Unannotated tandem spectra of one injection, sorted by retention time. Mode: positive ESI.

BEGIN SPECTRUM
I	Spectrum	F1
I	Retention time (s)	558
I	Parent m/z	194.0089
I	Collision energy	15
- 107.0509 | 999
- 179.1028 | 956
- 108.0828 | 912
- 182.0981 | 869
- 179.0732 | 825
- 166.0757 | 782
- 148.0880 | 695
- 150.0452 | 652
- 74.9376 | 608
END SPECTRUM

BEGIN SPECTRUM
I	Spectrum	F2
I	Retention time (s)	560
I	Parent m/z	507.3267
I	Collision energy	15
- 507.3257 | 999
- 421.2195 | 36
- 184.8931 | 13
- 259.1160 | 11
- 501.2910 | 11
- 243.1234 | 10
- 388.8314 | 10
- 472.2336 | 10
- 335.7364 | 9
- 200.1035 | 9
- 329.0785 | 9
- 362.7655 | 9
- 454.7843 | 9
- 449.2501 | 8
END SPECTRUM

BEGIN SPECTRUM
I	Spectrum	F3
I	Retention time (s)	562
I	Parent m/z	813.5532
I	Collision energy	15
- 184.0730 | 999
- 813.5571 | 500
- 86.0963 | 83
- 787.9918 | 53
- 420.8057 | 52
- 185.0798 | 46
- 790.3804 | 40
- 653.3870 | 35
- 732.7968 | 34
- 563.1056 | 33
- 745.1364 | 31
- 794.5042 | 31
- 596.9895 | 31
END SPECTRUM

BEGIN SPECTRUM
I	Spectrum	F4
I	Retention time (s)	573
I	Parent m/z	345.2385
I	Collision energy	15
- 179.9934 | 999
- 136.0231 | 202
- 109.0098 | 106
- 275.1618 | 77
- 181.9882 | 71
- 138.0175 | 69
- 104.0483 | 65
- 184.0761 | 64
- 137.0247 | 56
- 152.9854 | 56
- 272.1937 | 50
- 180.9947 | 50
- 116.0471 | 45
- 212.0390 | 36
END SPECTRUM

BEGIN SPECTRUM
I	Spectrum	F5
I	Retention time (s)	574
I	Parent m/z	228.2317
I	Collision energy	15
- 213.1139 | 999
- 60.0462 | 966
- 89.0770 | 950
- 203.1330 | 901
- 133.0813 | 779
- 161.1055 | 779
- 105.0706 | 731
- 199.0320 | 731
- 185.0717 | 634
- 185.0926 | 634
- 189.1122 | 634
- 186.0365 | 585
- 195.0676 | 536
- 149.1551 | 506
END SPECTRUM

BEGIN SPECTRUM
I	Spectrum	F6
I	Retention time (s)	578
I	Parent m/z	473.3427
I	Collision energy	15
- 473.3422 | 999
- 200.8638 | 81
- 247.9758 | 68
- 457.2741 | 58
- 279.0640 | 52
- 149.0963 | 43
- 347.1400 | 43
- 136.0059 | 39
- 204.1084 | 39
- 408.4327 | 37
- 419.2071 | 37
- 145.1016 | 34
- 165.0919 | 34
- 255.2067 | 34
END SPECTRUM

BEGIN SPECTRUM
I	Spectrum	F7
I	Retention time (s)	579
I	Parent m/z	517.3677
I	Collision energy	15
- 517.3687 | 999
- 252.1479 | 206
- 314.1863 | 186
- 251.0827 | 166
- 297.1297 | 159
- 186.8929 | 139
- 441.2672 | 135
- 379.2575 | 131
- 368.7798 | 119
- 317.1507 | 115
- 253.1705 | 107
- 365.2168 | 103
- 417.2353 | 91
- 193.0536 | 87
END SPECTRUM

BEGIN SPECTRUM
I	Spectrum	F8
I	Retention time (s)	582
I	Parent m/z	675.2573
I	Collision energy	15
- 675.2629 | 999
- 536.5252 | 778
- 664.1203 | 698
- 529.3242 | 545
- 519.3195 | 509
- 451.0819 | 495
- 655.0280 | 415
- 213.1043 | 364
- 509.3078 | 342
- 328.2297 | 327
- 417.9183 | 298
- 408.7651 | 291
- 496.5590 | 276
- 244.1056 | 269
END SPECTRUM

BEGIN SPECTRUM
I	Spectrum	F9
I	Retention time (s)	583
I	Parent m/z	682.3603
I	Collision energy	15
- 662.7390 | 999
- 311.2911 | 921
- 496.3144 | 886
- 297.2756 | 704
- 637.3014 | 678
- 626.0336 | 634
- 641.1780 | 565
- 312.3038 | 547
- 89.0596 | 521
- 584.5583 | 495
- 535.3671 | 452
- 255.7762 | 408
- 283.2646 | 391
- 446.2573 | 382
END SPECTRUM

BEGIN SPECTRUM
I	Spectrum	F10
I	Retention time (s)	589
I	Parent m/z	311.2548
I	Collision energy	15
- 311.2591 | 999
- 292.3604 | 379
- 93.0717 | 240
- 295.2604 | 240
- 205.1688 | 222
- 228.7713 | 218
- 62.0939 | 213
- 116.0928 | 200
- 161.0955 | 196
- 75.0461 | 187
- 189.1465 | 187
- 256.2657 | 187
- 122.9059 | 183
- 173.1021 | 183
END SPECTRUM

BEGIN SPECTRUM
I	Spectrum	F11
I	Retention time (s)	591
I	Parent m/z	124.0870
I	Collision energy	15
- 55.6794 | 999
END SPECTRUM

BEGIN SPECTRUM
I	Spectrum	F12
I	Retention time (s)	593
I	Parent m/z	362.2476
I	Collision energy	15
- 228.8026 | 999
- 232.1726 | 809
- 157.1008 | 775
- 345.1486 | 758
- 137.0989 | 758
- 167.9936 | 706
- 334.2572 | 637
- 189.1524 | 568
- 197.1068 | 568
- 192.0794 | 551
- 246.0384 | 534
- 131.0887 | 500
- 121.0874 | 499
- 176.1523 | 482
END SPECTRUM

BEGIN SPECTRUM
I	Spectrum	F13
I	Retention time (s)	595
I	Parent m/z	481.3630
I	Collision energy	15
- 481.3701 | 999
- 481.3587 | 722
- 362.2491 | 539
- 424.7964 | 407
- 205.1183 | 358
- 330.2721 | 231
- 299.8168 | 220
- 153.0880 | 215
- 177.1253 | 181
- 151.0816 | 176
- 169.0418 | 176
- 463.2362 | 171
- 209.1287 | 160
- 193.9039 | 143
END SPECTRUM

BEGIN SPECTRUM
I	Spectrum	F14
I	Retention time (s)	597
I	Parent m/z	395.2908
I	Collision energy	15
- 395.2915 | 999
- 357.1948 | 33
- 54.0078 | 29
- 264.2391 | 28
- 265.2787 | 26
- 289.7988 | 26
- 245.2603 | 23
- 332.9467 | 23
- 367.2663 | 22
- 214.1638 | 21
- 98.8955 | 20
- 121.1005 | 20
- 133.1006 | 20
- 279.9215 | 20
END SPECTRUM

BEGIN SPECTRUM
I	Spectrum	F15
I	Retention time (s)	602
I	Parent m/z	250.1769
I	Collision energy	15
- 183.1028 | 999
- 146.0986 | 937
- 117.0567 | 780
- 140.0323 | 687
- 142.0639 | 687
- 183.0815 | 624
- 212.0615 | 624
- 209.1886 | 593
- 182.0118 | 500
- 212.0956 | 500
- 125.9982 | 468
- 161.0936 | 468
- 190.1563 | 437
END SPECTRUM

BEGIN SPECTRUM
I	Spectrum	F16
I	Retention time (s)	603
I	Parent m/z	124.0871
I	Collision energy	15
- 124.0866 | 999
- 83.0625 | 276
END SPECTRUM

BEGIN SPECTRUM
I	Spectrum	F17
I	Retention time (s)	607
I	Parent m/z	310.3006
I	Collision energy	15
- 85.1020 | 999
- 199.1963 | 978
- 96.0867 | 842
- 213.2063 | 739
- 214.2063 | 673
- 96.0904 | 611
- 143.1301 | 565
- 109.1026 | 521
- 73.0464 | 478
- 100.0754 | 413
- 185.1721 | 413
- 72.0440 | 391
- 155.1245 | 391
- 157.1440 | 348
END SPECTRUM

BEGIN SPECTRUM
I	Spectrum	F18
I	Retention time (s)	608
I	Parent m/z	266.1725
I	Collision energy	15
- 167.9908 | 999
- 135.0125 | 444
- 172.1678 | 444
- 182.0988 | 444
- 124.0198 | 410
- 128.1076 | 379
- 147.0803 | 362
- 227.1198 | 362
- 92.0498 | 346
- 136.0229 | 313
- 184.9380 | 247
- 199.0094 | 247
- 167.9962 | 179
END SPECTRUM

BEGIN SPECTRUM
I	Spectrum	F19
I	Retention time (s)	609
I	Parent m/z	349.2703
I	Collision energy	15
- 349.2711 | 999
- 114.9457 | 70
- 185.1372 | 61
- 279.1389 | 58
- 83.9403 | 53
- 227.1164 | 50
- 287.1470 | 47
- 114.1115 | 43
- 268.0379 | 43
- 54.9146 | 42
- 248.0997 | 42
- 258.7654 | 42
- 303.7500 | 41
- 95.0138 | 41
END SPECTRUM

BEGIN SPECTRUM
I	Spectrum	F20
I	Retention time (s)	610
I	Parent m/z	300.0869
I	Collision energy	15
- 300.0864 | 999
- 256.0245 | 502
- 257.0345 | 446
- 230.0100 | 277
- 244.0226 | 229
- 242.0075 | 224
- 258.0376 | 171
- 223.0480 | 170
- 243.0132 | 161
- 224.0496 | 152
- 231.0213 | 123
- 223.0404 | 121
- 160.0223 | 118
- 160.0177 | 114
END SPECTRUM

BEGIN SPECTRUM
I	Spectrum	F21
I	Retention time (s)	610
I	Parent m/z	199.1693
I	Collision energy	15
- 82.8680 | 999
- 133.0641 | 961
- 171.2184 | 792
- 160.0974 | 696
- 95.0608 | 622
- 142.0649 | 528
- 154.0634 | 521
- 171.1038 | 490
- 154.0689 | 440
- 171.0919 | 434
- 144.0444 | 320
- 176.1175 | 302
- 80.0032 | 283
- 147.8261 | 283
END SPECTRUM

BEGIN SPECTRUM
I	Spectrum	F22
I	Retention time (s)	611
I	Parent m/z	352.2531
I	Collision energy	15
- 127.1295 | 999
- 79.0519 | 897
- 227.1622 | 589
- 196.0005 | 563
- 308.2124 | 563
- 348.8165 | 563
- 158.0961 | 512
- 312.2027 | 512
- 115.0604 | 487
- 276.8160 | 461
- 194.9134 | 410
- 352.2501 | 384
END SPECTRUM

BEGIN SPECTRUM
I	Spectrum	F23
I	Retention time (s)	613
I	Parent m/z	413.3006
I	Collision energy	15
- 413.3024 | 999
- 69.0520 | 208
- 294.0669 | 208
- 335.0374 | 146
- 125.0018 | 133
- 281.0334 | 125
- 188.7739 | 122
- 283.2591 | 115
- 186.0342 | 112
- 367.3134 | 109
- 341.9181 | 107
- 95.9158 | 104
- 63.8927 | 102
- 372.1494 | 102
END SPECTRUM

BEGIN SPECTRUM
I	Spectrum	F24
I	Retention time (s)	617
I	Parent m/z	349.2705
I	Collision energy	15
- 349.2702 | 999
- 167.9948 | 839
- 199.1787 | 715
- 65.9601 | 629
- 241.1346 | 530
- 346.1516 | 518
- 133.1030 | 518
- 198.0663 | 493
- 109.1442 | 492
- 165.1062 | 469
- 171.0075 | 456
- 337.2996 | 456
- 72.0547 | 432
- 147.1267 | 419
END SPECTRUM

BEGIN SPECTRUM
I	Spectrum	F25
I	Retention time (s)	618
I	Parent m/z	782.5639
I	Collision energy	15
- 782.5610 | 999
- 599.4977 | 479
- 694.3079 | 287
- 730.7025 | 176
- 645.5944 | 158
- 353.8734 | 157
- 577.5262 | 146
- 703.4607 | 135
- 670.9105 | 129
- 184.0744 | 117
- 600.5009 | 111
- 723.5007 | 107
- 440.6540 | 106
- 577.5108 | 105
END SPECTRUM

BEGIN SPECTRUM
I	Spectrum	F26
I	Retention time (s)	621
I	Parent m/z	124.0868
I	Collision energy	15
- 116.1548 | 999
- 124.0891 | 773
- 116.1111 | 698
- 60.0631 | 659
- 108.0645 | 620
- 109.0779 | 528
- 84.0604 | 509
- 106.0632 | 471
- 110.1022 | 452
- 68.8862 | 415
- 110.9840 | 415
- 114.9857 | 415
- 93.8687 | 377
- 99.9550 | 375
END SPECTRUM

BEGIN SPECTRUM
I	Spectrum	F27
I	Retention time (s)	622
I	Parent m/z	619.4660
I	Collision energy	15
- 559.4517 | 999
- 560.4469 | 745
- 619.4598 | 522
- 559.4380 | 304
- 560.4597 | 221
- 277.0632 | 148
- 561.4446 | 144
- 561.4567 | 86
- 361.8581 | 74
- 451.2632 | 72
- 549.0364 | 71
- 559.0107 | 59
- 448.8431 | 56
- 523.3381 | 56
END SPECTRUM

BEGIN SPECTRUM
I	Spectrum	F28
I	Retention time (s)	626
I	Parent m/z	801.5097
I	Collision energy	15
- 672.0082 | 999
- 617.9318 | 417
- 532.4069 | 312
- 789.5023 | 308
- 552.5858 | 287
- 748.1317 | 287
- 737.9616 | 253
- 796.8081 | 219
- 251.2502 | 194
- 508.3273 | 194
- 793.0373 | 194
- 607.6063 | 190
- 391.1732 | 181
- 756.8140 | 181
END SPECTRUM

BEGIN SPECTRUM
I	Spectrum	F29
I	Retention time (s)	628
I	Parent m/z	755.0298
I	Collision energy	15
- 746.9545 | 999
- 413.4925 | 929
- 184.0741 | 813
- 752.4263 | 790
- 753.4938 | 720
- 726.7744 | 685
- 718.4650 | 662
- 593.8989 | 593
- 517.8328 | 581
- 664.4370 | 534
- 715.7714 | 488
- 597.2298 | 465
- 393.4635 | 453
- 475.2828 | 430
END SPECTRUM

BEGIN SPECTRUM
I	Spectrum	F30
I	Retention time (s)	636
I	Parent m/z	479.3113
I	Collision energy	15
- 479.3109 | 999
- 299.1585 | 11
- 295.2091 | 10
- 473.2855 | 5
END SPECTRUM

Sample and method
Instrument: Waters SYNAPT G2-S
